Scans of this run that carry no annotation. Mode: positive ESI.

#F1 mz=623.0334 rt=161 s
331.952(12),
351.958(10),
353.954(6),
393.971(27),
413.973(14),
415.973(17),
455.987(20),
457.984(7),
475.995(24),
477.988(46),
540.006(100),
541.007(14),
558.018(34),
623.032(90)

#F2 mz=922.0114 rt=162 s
301.015(1),
301.070(26),
302.066(2),
302.101(1),
565.966(1),
591.386(1),
789.959(2),
790.008(2),
791.003(2),
922.012(100)

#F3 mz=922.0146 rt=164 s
167.026(1),
219.093(2),
268.909(1),
283.061(1),
301.071(15),
301.141(2),
302.071(1),
362.098(1),
421.222(1),
677.963(2),
789.956(1),
789.995(4),
791.002(1),
922.010(100)

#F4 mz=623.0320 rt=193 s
289.944(8),
331.955(12),
351.961(8),
393.970(20),
413.977(16),
415.973(14),
455.983(17),
457.983(9),
475.994(24),
477.989(40),
540.006(100),
541.011(12),
558.018(32),
623.032(83)

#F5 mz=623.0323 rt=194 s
289.942(8),
331.957(11),
351.959(9),
393.972(25),
413.976(15),
415.973(17),
455.986(22),
457.981(8),
475.990(22),
477.988(40),
540.007(100),
541.012(13),
558.016(35),
623.033(91)

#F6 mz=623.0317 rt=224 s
331.950(13),
351.960(9),
353.957(8),
393.971(24),
413.981(14),
415.973(13),
455.985(22),
457.972(6),
475.996(24),
477.988(38),
540.006(100),
541.008(14),
558.018(31),
623.031(87)

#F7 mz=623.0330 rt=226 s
289.943(8),
331.954(13),
351.961(8),
393.970(26),
413.972(13),
415.970(13),
455.988(18),
457.984(8),
475.993(22),
477.990(36),
540.005(100),
541.011(13),
558.016(33),
623.030(86)

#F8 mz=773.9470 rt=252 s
319.240(3),
337.251(15),
338.253(4),
462.266(100),
463.269(30),
464.268(9),
480.276(42),
481.281(12),
482.279(4),
498.286(28),
499.291(9),
500.289(3),
516.297(10),
517.301(3)

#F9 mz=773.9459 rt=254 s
319.240(3),
337.251(16),
338.255(4),
462.265(100),
463.269(29),
464.267(8),
480.275(41),
481.279(12),
482.276(4),
498.287(27),
499.290(8),
500.290(3),
516.298(11),
517.301(3)

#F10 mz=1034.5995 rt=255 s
337.251(13),
462.266(100),
463.269(33),
464.267(10),
480.276(48),
481.280(16),
482.278(5),
498.287(33),
499.291(11),
500.289(3),
516.298(12),
517.301(4),
1031.594(6),
1032.596(4)

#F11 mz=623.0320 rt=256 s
289.944(8),
331.953(14),
351.958(10),
393.971(24),
413.977(16),
415.972(15),
455.988(23),
457.983(5),
475.994(24),
477.989(39),
540.006(100),
541.006(12),
558.018(34),
623.030(91)

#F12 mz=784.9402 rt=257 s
337.250(18),
413.263(12),
462.265(95),
463.269(32),
464.270(10),
480.275(43),
481.280(14),
498.287(23),
502.260(10),
516.296(9),
520.267(22),
538.279(100),
539.281(34),
540.283(11)

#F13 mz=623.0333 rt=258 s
289.945(8),
331.953(12),
351.960(9),
393.970(24),
413.976(14),
415.973(15),
455.987(20),
457.982(8),
475.994(24),
477.989(39),
540.006(100),
541.008(11),
558.016(32),
623.032(90)

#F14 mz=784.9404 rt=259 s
337.250(15),
462.266(83),
463.268(26),
464.268(10),
480.274(33),
481.285(11),
498.290(23),
502.261(12),
516.299(8),
520.269(19),
521.276(8),
538.279(100),
539.284(33),
540.272(9)

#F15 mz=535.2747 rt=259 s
148.003(40),
337.252(40),
338.252(11),
395.254(21),
413.263(26),
462.264(100),
463.271(31),
464.271(11),
480.278(11),
484.247(39),
500.215(17),
502.257(36),
518.224(13),
520.265(21)

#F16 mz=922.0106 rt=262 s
227.148(2),
308.185(2),
337.261(2),
462.265(4),
554.212(2),
554.255(3),
555.225(2),
560.265(9),
566.907(1),
789.943(2),
790.011(2),
791.020(2),
827.137(1),
922.016(100)

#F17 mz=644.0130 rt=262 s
390.197(3),
462.251(5),
536.222(5),
554.050(4),
554.109(7),
554.145(10),
554.247(100),
555.127(3),
555.161(3),
555.221(15),
555.259(21),
556.225(7),
560.246(4),
572.257(11)

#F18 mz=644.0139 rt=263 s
184.073(3),
213.172(3),
337.240(3),
462.259(3),
536.241(6),
554.147(9),
554.247(100),
555.243(29),
556.209(3),
556.256(9),
571.265(3),
572.262(10),
583.176(3),
644.014(3)

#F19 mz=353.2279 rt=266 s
131.073(5),
149.088(5),
153.119(6),
157.097(6),
190.125(5),
203.071(6),
211.167(5),
229.034(6),
231.216(5),
242.013(5),
247.126(6),
353.225(100)

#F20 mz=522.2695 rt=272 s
148.003(100),
150.003(9),
337.252(8),
377.241(21),
378.249(9),
394.186(9),
395.245(9),
502.259(60),
503.230(18),
503.267(10),
504.264(9),
505.242(9),
520.204(9),
520.277(11)

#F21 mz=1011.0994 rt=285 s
464.282(81),
465.288(20),
466.280(6),
482.295(37),
483.291(9),
500.302(71),
501.305(23),
502.307(5),
504.276(7),
522.286(100),
523.289(35),
524.290(13),
999.603(14),
1000.614(10)

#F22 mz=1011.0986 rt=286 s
464.282(81),
465.286(23),
466.285(7),
482.293(39),
483.293(12),
500.303(66),
501.303(20),
502.303(4),
504.276(7),
522.285(100),
523.288(31),
524.291(12),
999.600(14),
1000.601(7)

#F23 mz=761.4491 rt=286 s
339.271(6),
397.271(12),
464.282(100),
465.282(31),
466.284(7),
482.294(15),
483.296(6),
486.266(10),
500.306(13),
504.272(27),
505.276(9),
522.283(91),
523.292(25),
524.285(7)

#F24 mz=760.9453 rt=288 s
397.272(9),
464.281(100),
465.285(30),
466.254(5),
466.290(6),
482.296(15),
483.310(5),
486.254(9),
500.305(13),
504.274(22),
505.280(7),
522.285(77),
523.285(21),
524.287(7)

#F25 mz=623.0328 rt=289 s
289.942(7),
331.954(13),
351.959(9),
393.967(21),
413.974(14),
415.972(17),
455.989(19),
457.983(8),
475.995(25),
477.990(40),
540.006(100),
541.006(12),
558.017(37),
623.032(89)

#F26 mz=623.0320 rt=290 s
289.945(10),
331.954(17),
351.959(11),
393.969(23),
413.976(15),
415.972(17),
455.989(23),
457.981(8),
475.992(21),
477.989(38),
540.006(100),
541.009(14),
558.019(35),
623.031(82)

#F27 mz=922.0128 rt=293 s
113.064(2),
301.065(2),
421.196(4),
421.232(4),
465.287(2),
544.261(10),
545.247(2),
545.297(2),
556.253(2),
576.315(2),
677.978(2),
790.005(4),
849.824(2),
922.014(100)

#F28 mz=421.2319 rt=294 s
141.091(8),
142.092(6),
146.986(42),
177.099(5),
203.033(21),
208.125(6),
221.055(52),
222.063(6),
223.062(7),
230.085(7),
299.117(5),
321.143(100),
322.148(8),
421.236(88)

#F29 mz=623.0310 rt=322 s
331.957(11),
351.959(9),
353.953(7),
393.969(19),
413.978(18),
415.974(16),
455.987(20),
475.991(19),
477.989(42),
478.984(8),
540.007(100),
541.007(12),
558.021(35),
623.032(93)

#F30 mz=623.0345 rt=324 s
289.940(7),
331.949(12),
351.954(9),
373.964(7),
393.969(27),
413.980(15),
415.975(15),
455.987(20),
475.996(22),
477.992(39),
540.008(100),
541.009(15),
558.018(34),
623.032(97)

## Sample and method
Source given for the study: animalia
MS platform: maXis
Preparation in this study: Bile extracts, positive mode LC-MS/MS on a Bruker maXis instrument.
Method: positive mode LC-MS/MS, maXis
Material: bile
Data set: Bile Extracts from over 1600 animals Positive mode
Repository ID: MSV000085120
